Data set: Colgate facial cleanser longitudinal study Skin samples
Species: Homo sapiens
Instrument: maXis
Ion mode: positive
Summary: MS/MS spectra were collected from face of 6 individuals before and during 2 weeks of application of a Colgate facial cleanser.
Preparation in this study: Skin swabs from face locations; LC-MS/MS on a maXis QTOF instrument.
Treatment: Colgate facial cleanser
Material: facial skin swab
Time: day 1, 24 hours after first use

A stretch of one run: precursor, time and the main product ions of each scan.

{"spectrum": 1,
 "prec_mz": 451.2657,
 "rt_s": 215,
 "data": [[183.1012, 108], [209.0802, 164], [272.0881, 129], [338.2190, 133], [370.2565, 144], [431.2078, 110], [433.2454, 203], [449.2168, 182], [449.2544, 243], [451.2714, 1000]]}

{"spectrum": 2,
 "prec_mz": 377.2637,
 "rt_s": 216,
 "data": [[105.0675, 681], [165.1002, 637], [213.1654, 1000], [221.1167, 788], [223.0986, 620], [243.1317, 620], [317.2407, 672], [343.2038, 885], [361.1873, 637], [375.2171, 938]]}

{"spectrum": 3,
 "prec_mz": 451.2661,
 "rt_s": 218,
 "data": [[127.0735, 113], [183.0995, 103], [203.0269, 113], [227.1589, 101], [293.2066, 366], [294.2135, 129], [312.2242, 123], [433.2549, 173], [449.2479, 415], [451.2660, 1000]]}

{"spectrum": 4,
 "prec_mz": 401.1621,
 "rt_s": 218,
 "data": [[167.0697, 1000], [168.0755, 280], [217.0867, 692], [247.0945, 437], [271.0852, 308], [303.0844, 406], [310.0503, 277], [330.1125, 756], [367.2102, 373], [383.1527, 700]]}

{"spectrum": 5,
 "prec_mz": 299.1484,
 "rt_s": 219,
 "data": [[107.0481, 287], [107.0826, 99], [122.1078, 94], [124.0532, 120], [159.1146, 82], [184.0710, 93], [197.0571, 139], [213.0192, 100], [253.1441, 82], [299.1479, 1000]]}

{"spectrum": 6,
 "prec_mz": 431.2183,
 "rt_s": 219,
 "data": [[105.0660, 52], [113.0589, 45], [133.0865, 160], [162.0915, 45], [217.1530, 50], [293.2063, 88], [388.2668, 51], [395.2450, 47], [415.2331, 46], [431.2236, 1000]]}

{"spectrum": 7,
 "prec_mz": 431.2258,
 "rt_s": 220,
 "data": [[144.1199, 109], [166.0919, 114], [223.1256, 137], [274.1216, 126], [313.0316, 128], [388.2714, 129], [397.2396, 126], [398.2229, 117], [423.3129, 123], [431.2270, 1000]]}

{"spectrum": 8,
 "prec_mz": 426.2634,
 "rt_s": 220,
 "data": [[165.0713, 149], [209.1234, 156], [221.1124, 136], [227.1460, 136], [364.2545, 181], [401.1415, 145], [409.2463, 228], [410.2640, 177], [424.2741, 1000], [426.2589, 203]]}

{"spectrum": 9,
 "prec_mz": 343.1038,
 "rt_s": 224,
 "data": [[99.0441, 145], [123.1162, 181], [147.1132, 141], [181.0492, 1000], [195.1082, 143], [227.1889, 154], [271.0584, 174], [308.2253, 154], [327.1829, 245], [343.0997, 267]]}

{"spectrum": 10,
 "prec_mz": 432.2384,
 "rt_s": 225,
 "data": [[140.1154, 453], [181.0430, 447], [258.1182, 553], [351.2059, 570], [377.2216, 442], [397.2359, 402], [414.2325, 883], [417.2551, 693], [430.3033, 486], [432.2350, 1000]]}

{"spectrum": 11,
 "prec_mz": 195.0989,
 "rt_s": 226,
 "data": [[194.1246, 384], [195.0982, 1000], [195.1292, 394]]}

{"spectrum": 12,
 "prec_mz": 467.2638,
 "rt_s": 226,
 "data": [[185.1363, 146], [193.0851, 162], [196.1127, 138], [215.1299, 254], [216.1286, 228], [325.1595, 173], [336.0928, 155], [413.2408, 138], [465.2673, 523], [467.2704, 1000]]}
